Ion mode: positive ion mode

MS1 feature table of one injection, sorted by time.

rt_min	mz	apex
15.83	114.016	1.1e1
15.84	577.547	4.1e1
15.84	651.658	3.2e1
15.84	549.509	3.0e1
15.84	464.389	2.1e1
15.84	547.491	1.7e1
15.84	468.443	1.6e1
15.85	690.678	3.7e1
15.85	675.651	2.9e1
15.85	629.570	2.7e1
15.85	265.962	1.9e1
15.85	464.404	1.6e1
15.85	226.950	1.6e1
15.86	610.618	5.6e1
15.86	596.598	5.5e1
15.86	623.634	3.3e1
15.86	702.688	2.9e1
15.86	498.497	2.5e1
15.86	724.662	1.7e1
15.86	470.467	1.7e1
15.86	664.671	4.9e1
15.86	486.350	2.9e1
15.86	506.459	2.5e1
15.86	527.535	2.1e1
15.86	707.733	1.9e1
15.86	136.022	1.8e1
15.86	715.183	1.7e1
15.86	217.106	1.1e1
15.87	510.501	4.3e1
15.87	574.530	4.2e1
15.87	663.654	3.4e1
15.87	563.537	3.2e1
15.87	631.588	3.0e1
15.87	718.722	2.1e1
15.87	599.537	1.6e1
15.87	734.754	1.5e1
15.87	186.147	1.3e1
15.88	704.688	4.3e1
15.88	577.542	3.7e1
15.88	496.484	3.4e1
15.88	698.659	2.6e1
15.88	639.672	2.5e1
15.88	728.713	2.4e1
15.88	640.575	2.1e1
15.89	524.520	5.0e1
15.89	140.992	4.5e1
15.89	567.560	4.3e1
15.89	546.501	3.7e1
15.89	680.704	3.5e1
15.89	656.606	3.2e1
15.89	615.551	2.7e1
15.90	712.665	2.0e1
15.90	655.598	1.8e1
15.91	650.655	5.4e1
15.91	674.658	4.7e1
15.91	591.566	4.2e1
15.91	560.512	4.2e1
15.91	614.556	4.1e1
15.91	569.583	3.7e1
15.91	521.489	1.9e1
15.91	689.673	1.8e1
15.91	170.093	1.2e1
15.91	644.612	3.8e1
15.91	661.643	3.1e1
15.91	651.673	2.9e1
15.91	484.482	2.9e1
15.91	639.660	2.3e1
15.91	101.504	2.2e1
15.91	657.624	2.2e1
15.91	559.374	1.2e1
15.91	721.750	1.2e1
15.92	621.615	3.8e1
15.92	637.645	3.4e1
15.92	615.567	2.4e1
15.92	527.545	2.3e1
15.92	158.967	2.0e1
15.93	617.569	2.9e1
15.93	427.300	2.6e1
15.93	693.703	2.4e1
15.93	142.989	2.3e1
15.93	584.494	1.6e1
15.93	102.127	1.5e1
15.93	102.091	1.4e1
15.93	186.151	1.3e1
15.94	548.515	4.9e1
15.94	676.668	4.5e1
15.94	581.577	4.1e1
15.94	605.576	4.1e1
15.94	512.512	3.6e1
15.94	767.468	1.1e1
15.95	658.640	3.8e1
15.95	700.658	2.8e1
15.95	675.654	2.3e1
15.95	480.437	2.1e1
15.95	716.692	2.0e1
15.95	301.146	1.8e1
15.95	543.561	1.5e1
15.95	506.472	1.5e1
15.95	355.284	9.1e0
15.97	644.600	5.3e1
15.97	619.596	4.5e1
15.97	546.493	3.3e1
15.97	656.612	2.9e1
15.97	583.610	2.9e1
15.97	535.492	2.4e1
15.97	705.702	2.2e1
15.97	927.249	2.2e1
15.97	717.713	2.2e1
15.97	559.494	2.1e1
15.97	129.989	1.8e1
15.97	500.519	1.6e1
15.97	468.448	1.3e1
15.97	665.668	2.9e1
15.97	265.960	2.8e1
15.97	657.601	2.3e1
15.97	659.633	2.2e1
15.97	529.373	1.9e1
15.97	617.422	1.4e1
15.97	284.910	1.3e1
15.97	756.727	1.2e1
15.98	602.561	5.6e1
15.98	652.662	4.9e1
15.98	595.591	4.3e1
15.98	628.565	3.3e1
15.98	718.705	2.9e1
15.98	544.485	2.6e1
15.98	639.678	2.3e1
15.98	701.655	2.0e1
15.98	217.100	1.5e1
15.99	140.995	4.0e1
15.99	579.564	3.9e1
15.99	338.345	2.2e1
15.99	687.640	2.0e1
15.99	744.718	1.9e1
15.99	406.335	1.7e1
16.00	661.635	3.6e1
16.00	103.953	1.4e1
16.01	522.498	5.1e1
16.01	678.687	4.5e1
16.01	614.562	3.9e1
16.01	617.582	3.8e1
16.01	686.659	3.5e1
16.01	520.492	2.7e1
16.01	625.659	2.6e1
16.01	587.541	2.1e1
16.01	621.441	2.0e1
16.01	715.696	1.9e1
16.02	638.649	5.1e1
16.02	591.572	4.3e1
16.02	670.623	3.5e1
16.02	569.570	3.4e1
16.02	688.674	2.7e1
16.02	511.505	2.4e1
16.02	658.615	3.8e1
16.02	508.470	3.6e1
16.02	600.536	2.7e1
16.02	215.118	2.6e1
16.02	542.555	2.4e1
16.02	112.518	2.3e1
16.02	721.569	1.9e1
16.03	664.664	4.9e1
16.03	684.644	3.0e1
16.03	485.342	2.7e1
16.03	273.165	2.5e1
16.03	243.882	2.1e1
16.03	927.225	1.6e1
16.03	101.010	1.4e1
16.04	540.547	5.3e1
16.04	510.497	4.1e1
16.04	643.592	3.4e1
16.04	586.531	3.3e1
16.04	663.653	2.9e1
16.04	455.284	1.3e1
16.05	690.686	3.7e1
16.05	651.651	3.2e1
16.05	612.555	2.4e1
16.05	527.533	1.6e1
16.06	621.609	5.2e1
16.06	577.541	4.2e1
16.06	525.521	2.6e1
16.06	573.514	2.6e1
16.06	223.992	2.4e1
16.06	561.519	2.3e1
16.06	547.492	2.3e1
16.06	482.472	2.2e1
16.06	484.486	1.9e1
16.06	170.097	1.8e1
16.06	653.568	1.5e1
16.07	548.508	5.1e1
16.07	692.693	3.7e1
16.07	617.569	3.6e1
16.07	704.695	3.4e1
16.07	601.543	2.4e1
16.07	535.486	2.2e1
16.07	486.506	1.1e1
16.08	652.661	4.5e1
16.08	600.551	3.4e1
16.08	583.598	3.0e1
16.08	284.298	2.7e1
16.08	521.478	1.7e1
16.08	630.591	5.6e1
16.08	609.604	4.5e1
16.08	546.501	3.5e1
16.08	691.693	1.8e1
16.08	529.373	1.4e1
16.09	441.308	4.3e1
16.09	635.627	4.1e1
16.09	716.690	3.5e1
16.09	556.562	3.1e1
16.09	734.738	2.3e1
16.09	744.733	2.0e1
16.09	619.440	1.2e1
16.10	103.956	2.7e1
16.10	186.978	2.2e1
16.10	217.104	1.9e1
16.10	112.515	1.9e1
16.10	671.612	1.8e1
16.10	500.523	1.5e1
16.11	647.620	4.5e1
16.11	597.619	2.8e1
16.11	129.990	2.2e1
16.11	742.717	1.7e1
16.11	484.494	1.6e1
16.12	588.543	5.4e1
16.12	644.606	4.8e1
16.12	672.649	4.1e1
16.12	570.583	2.9e1
16.12	145.956	2.5e1
16.12	645.598	2.3e1
16.12	587.524	2.3e1
16.12	705.701	2.3e1
16.12	515.365	2.0e1
16.12	657.617	2.0e1
16.12	758.735	1.2e1
16.13	579.558	4.9e1
16.13	581.579	4.8e1
16.13	567.561	4.6e1
16.13	680.704	3.6e1
16.13	656.597	3.2e1
16.13	728.687	2.6e1
16.13	621.450	2.5e1
16.13	158.964	2.2e1
16.13	927.239	1.8e1
16.13	353.263	1.2e1
16.13	616.579	5.2e1
16.13	534.495	4.5e1
16.13	549.516	2.7e1
16.14	540.550	5.5e1
16.14	664.663	4.9e1
16.14	574.528	4.3e1
16.14	625.634	3.0e1
16.14	663.657	2.9e1
16.14	563.524	2.9e1
16.14	653.664	2.6e1
16.14	684.639	2.4e1
16.14	710.643	2.1e1
16.15	631.595	3.6e1
16.15	700.669	3.5e1
16.15	569.581	3.4e1
16.15	691.682	3.3e1
16.15	629.586	2.4e1
16.15	484.482	2.3e1
16.15	681.699	2.3e1
16.15	471.317	1.8e1
16.15	571.498	1.5e1
16.15	622.421	9.7e0
16.16	548.514	4.7e1
16.16	143.959	4.0e1
16.16	688.658	3.8e1
16.16	555.563	3.2e1
16.16	535.494	2.8e1
16.16	541.546	2.1e1
16.16	720.720	2.0e1
16.16	701.653	1.9e1
16.17	524.518	5.3e1
16.17	633.604	3.2e1
16.17	706.707	2.8e1
16.17	513.528	1.9e1
16.17	543.555	1.8e1
16.17	715.672	1.6e1
16.17	756.736	1.3e1
16.17	165.989	1.2e1
16.17	605.893	1.1e1
16.18	666.685	4.4e1
16.18	565.547	4.2e1
16.18	702.681	3.8e1
16.18	597.605	2.7e1
16.18	427.291	2.3e1
16.18	659.621	2.0e1
16.18	518.460	1.9e1
16.18	527.533	1.9e1
16.18	740.691	1.1e1
16.18	679.680	2.9e1
16.18	215.127	2.8e1
16.18	485.338	2.3e1
16.18	149.023	1.1e1
16.19	510.491	4.7e1
16.19	609.600	4.4e1
16.19	645.611	2.9e1
16.19	586.519	2.8e1
16.19	675.653	2.7e1
16.19	514.530	2.4e1
16.19	480.454	1.6e1
16.19	729.709	1.6e1
16.19	493.439	1.3e1
16.20	551.528	5.1e1
16.20	605.583	4.2e1
16.20	714.689	2.6e1
16.20	542.562	2.5e1
16.20	464.405	1.4e1
16.20	821.537	1.0e1
16.21	577.545	4.8e1
16.21	579.567	4.5e1
16.21	670.632	3.4e1
16.21	508.482	3.1e1
16.21	265.958	2.9e1
16.21	506.462	2.8e1
16.22	273.168	3.1e1
16.22	496.487	2.9e1
16.22	730.695	2.3e1
16.22	746.722	1.9e1
16.22	703.689	1.9e1
16.22	170.094	1.7e1
16.23	676.664	5.0e1
16.23	226.953	3.8e1
16.23	589.548	3.4e1
16.23	102.126	2.7e1
16.23	539.533	2.6e1
16.23	546.491	2.6e1
16.23	533.480	1.9e1
16.24	635.626	4.1e1
16.24	615.552	2.9e1
16.24	687.649	2.1e1
16.24	511.496	2.0e1
16.24	100.011	1.8e1
16.24	406.328	1.7e1
16.24	571.487	1.4e1
16.24	629.572	3.5e1
16.24	265.962	3.0e1
16.24	129.992	2.3e1
16.24	756.732	1.5e1
16.25	570.592	2.7e1
16.25	551.540	2.6e1
16.25	158.962	2.6e1
16.25	722.747	1.8e1
16.25	650.125	1.5e1
16.25	611.523	1.5e1
16.25	149.026	1.2e1
16.25	173.080	1.1e1
16.26	690.679	4.1e1
16.26	584.614	3.9e1
16.26	684.652	2.6e1
16.26	640.587	2.3e1
16.26	186.148	1.6e1
16.27	609.612	4.4e1
16.27	678.688	4.4e1
16.27	534.494	4.1e1
16.27	512.516	3.6e1
16.27	702.688	3.1e1
16.27	508.487	2.5e1
16.27	712.677	1.9e1
16.27	533.480	1.9e1
16.27	742.707	1.7e1
16.28	672.634	3.6e1
16.28	692.690	3.6e1
16.28	575.523	3.4e1
16.28	569.574	3.3e1
16.28	583.586	2.8e1
16.28	182.962	1.8e1
16.29	540.548	4.8e1
16.29	526.526	4.7e1
16.29	413.269	4.4e1
16.29	591.568	4.1e1
16.29	129.986	2.0e1
16.29	485.349	1.8e1
16.29	484.478	1.8e1
16.29	472.492	1.0e1
16.30	623.624	4.5e1
16.30	551.528	3.3e1
16.30	542.556	3.3e1
16.30	643.577	2.9e1
16.30	621.442	2.9e1
16.30	718.718	2.5e1
16.30	701.669	1.7e1
16.30	170.098	1.6e1
16.30	660.637	5.1e1
16.30	413.273	3.7e1
16.30	671.616	2.7e1
16.30	496.478	2.4e1
16.30	223.991	2.0e1
16.30	124.085	1.0e1
16.31	614.561	4.2e1
16.31	522.497	3.7e1
16.31	603.566	3.5e1
16.31	457.312	1.9e1
16.31	545.481	1.8e1
16.31	102.093	1.2e1
16.32	688.669	3.9e1
16.32	565.551	3.8e1
16.32	704.701	3.8e1
